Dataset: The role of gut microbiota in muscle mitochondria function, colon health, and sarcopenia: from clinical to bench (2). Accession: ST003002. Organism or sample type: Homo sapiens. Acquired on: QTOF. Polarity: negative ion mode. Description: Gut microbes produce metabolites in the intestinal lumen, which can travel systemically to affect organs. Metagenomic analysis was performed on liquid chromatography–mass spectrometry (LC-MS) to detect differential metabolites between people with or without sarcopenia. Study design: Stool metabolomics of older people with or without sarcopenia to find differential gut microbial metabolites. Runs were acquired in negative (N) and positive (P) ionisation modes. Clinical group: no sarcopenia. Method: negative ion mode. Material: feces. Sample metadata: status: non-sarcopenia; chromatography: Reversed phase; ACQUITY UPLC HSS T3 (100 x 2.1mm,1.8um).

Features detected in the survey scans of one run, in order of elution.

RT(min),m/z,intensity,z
7.08,549.272,2.9e2,-
7.09,529.282,5.7e2,-
7.09,485.304,5.2e2,-
7.09,509.309,5.0e2,-
7.09,511.234,4.7e2,-
7.09,393.228,3.5e2,-
7.09,768.862,2.7e2,-
7.10,449.325,4.6e2,-
7.10,439.268,3.0e2,-
7.10,317.175,3.9e2,-
7.10,488.321,2.8e2,-
7.11,164.837,1.1e3,-
7.11,417.321,6.6e2,-
7.11,539.356,3.7e2,-
7.11,201.834,3.1e2,-
7.12,257.819,1.8e3,-
7.12,514.337,7.9e2,-
7.12,259.816,7.4e2,-
7.12,537.327,6.1e2,-
7.12,531.297,5.9e2,-
7.12,172.884,3.5e2,-
7.13,487.318,1.2e3,-
7.13,511.362,9.4e2,1
7.13,269.248,3.1e2,-
7.14,486.317,1.3e3,-
7.14,155.144,7.4e2,-
7.14,495.367,4.5e2,-
7.14,201.149,4.1e2,-
7.15,512.142,7.9e2,-
7.15,194.928,4.7e2,-
7.15,459.298,3.7e2,-
7.15,634.888,3.5e2,-
7.15,538.328,3.0e2,-
7.15,349.213,2.8e2,-
7.15,173.013,2.5e2,-
7.15,653.286,4.0e2,-
7.15,110.984,3.6e2,-
7.15,314.241,3.5e2,-
7.15,692.254,3.4e2,-
7.15,514.139,2.6e2,-
7.16,1063.563,1.9e3,1
7.16,613.298,7.1e2,-
7.16,1061.547,5.6e2,1
7.16,689.283,4.9e2,-
7.16,676.292,4.4e2,-
7.16,671.290,4.3e2,-
7.17,293.175,1.7e3,1
7.17,157.123,1.6e3,-
7.17,153.868,1.4e3,-
7.17,155.865,1.2e3,-
7.17,652.296,8.0e2,-
7.17,356.171,6.9e2,-
7.17,236.105,4.0e2,-
7.18,158.939,4.2e2,-
7.18,423.274,3.9e2,-
7.18,512.277,2.6e2,-
7.19,483.291,7.5e2,-
7.19,514.294,3.2e2,-
7.19,527.267,3.0e2,-
7.20,482.286,1.3e3,-
7.20,427.259,5.0e2,-
7.20,117.020,3.4e2,-
7.20,529.866,2.9e2,-
7.20,533.358,8.0e2,-
7.20,550.108,4.4e2,-
7.21,1000.464,7.7e2,-
7.21,223.134,5.3e2,-
7.21,545.318,4.0e2,-
7.21,569.313,2.9e2,-
7.22,572.976,1.8e3,1
7.22,779.544,6.2e2,-
7.22,490.143,5.6e2,-
7.22,425.245,5.3e2,-
7.22,942.151,4.0e2,-
7.22,447.228,3.7e2,-
7.23,624.312,6.0e2,-
7.23,119.051,5.5e2,-
7.23,132.058,4.1e2,-
7.23,555.336,3.8e2,-
7.23,566.985,3.3e2,-
7.23,132.900,3.1e2,-
7.23,485.257,3.1e2,-
7.24,422.100,6.6e2,-
7.24,443.255,4.5e2,-
7.25,520.362,4.2e2,-
7.25,470.273,4.1e2,-
7.25,407.279,1.1e3,-
7.26,381.171,5.5e2,-
7.26,406.187,4.7e2,-
7.27,146.966,9.5e2,-
7.27,463.164,5.1e2,-
7.28,482.286,1.5e3,-
7.28,455.266,6.3e2,-
7.28,210.949,5.3e2,-
7.28,535.271,4.5e2,-
7.28,193.816,4.3e2,-
7.29,311.222,1.6e3,-
7.29,309.206,9.9e2,-
7.30,176.837,4.3e2,-
7.30,223.840,2.6e2,-
7.30,514.296,3.7e2,-
7.30,214.152,3.0e2,-
7.31,225.926,1.2e3,-
7.31,201.025,4.4e2,-
7.31,297.168,3.3e2,-
7.32,487.131,1.3e3,1
7.32,195.933,5.6e2,-
7.32,211.947,5.0e2,-
7.32,253.180,4.9e2,-
7.32,768.861,3.2e2,-
7.33,426.277,1.1e3,1
7.33,453.296,9.4e2,-
7.33,862.546,5.5e2,-
7.33,198.907,4.8e2,-
7.33,270.974,3.1e2,-
7.34,192.958,6.1e2,-
7.35,213.149,1.6e3,-
7.35,269.248,3.3e2,-
7.36,59.015,6.5e2,-
7.36,211.000,4.9e2,-
7.36,173.012,4.5e2,-
7.37,449.199,9.2e2,1
7.37,141.017,5.5e2,-
7.37,441.284,3.9e2,-
7.37,201.834,3.2e2,-
7.37,571.168,2.9e2,-
7.38,389.268,1.9e3,1
7.38,315.253,3.6e2,-
7.40,541.318,4.8e2,-
7.40,447.310,3.5e2,-
7.40,455.264,1.7e3,1
7.40,474.127,1.1e3,-
7.40,438.150,1.0e3,-
7.40,533.282,7.9e2,-
7.40,241.181,5.5e2,-
7.40,591.190,3.3e2,-
7.40,484.149,2.8e2,-
7.41,272.073,9.6e2,-
7.41,536.112,5.7e2,-
7.41,910.398,4.3e2,-
7.41,361.190,3.7e2,-
7.41,650.865,2.9e2,-
7.42,313.238,1.4e3,-
7.42,528.315,1.2e3,1
7.42,937.567,8.5e2,1
7.42,501.297,6.6e2,-
7.42,458.096,4.3e2,-
7.42,499.916,3.1e2,-
7.43,565.245,3.1e2,-
7.44,293.174,3.4e2,-
7.44,117.020,2.8e2,-
7.44,399.184,9.8e2,-
7.45,863.531,1.8e3,1
7.45,476.261,1.5e3,1
7.45,449.243,8.2e2,-
7.45,465.284,6.3e2,-
7.45,805.558,5.9e2,1
7.45,487.271,5.8e2,-
7.45,529.199,5.2e2,-
7.45,555.221,5.1e2,-
7.45,549.274,3.4e2,-
7.45,369.173,3.2e2,-
7.46,511.234,4.9e2,-
7.46,197.962,3.4e2,-
7.47,523.309,1.7e3,1
7.47,575.189,3.2e2,-
7.49,451.305,8.3e2,-
7.49,525.248,3.4e2,-
7.49,493.314,5.6e2,-
7.50,449.290,1.7e3,-
7.50,781.559,8.4e2,1
7.50,425.245,7.5e2,-
7.51,483.241,6.9e2,-
7.52,287.223,4.3e2,-
7.53,511.325,6.7e2,-
7.53,539.243,4.7e2,-
7.53,575.191,4.4e2,-
7.54,516.148,1.0e3,1
7.54,573.193,1.0e3,-
7.54,557.220,5.9e2,-
7.54,477.264,4.2e2,-
7.54,864.534,4.1e2,-
7.54,467.300,2.7e2,-
7.54,805.557,6.1e2,-
7.54,137.892,5.2e2,-
7.54,489.214,5.1e2,-
7.54,555.334,5.0e2,-
7.55,556.120,9.5e2,-
7.55,453.117,4.6e2,-
7.55,621.472,2.6e2,-
7.56,556.218,1.9e3,-
7.56,509.195,6.0e2,-
7.56,901.478,4.0e2,-
7.56,574.194,3.2e2,-
7.57,981.438,9.0e2,1
7.57,464.275,8.4e2,-
7.57,960.513,4.8e2,-
7.57,141.868,3.3e2,-
7.57,500.335,2.5e2,-
7.58,425.199,4.9e2,-
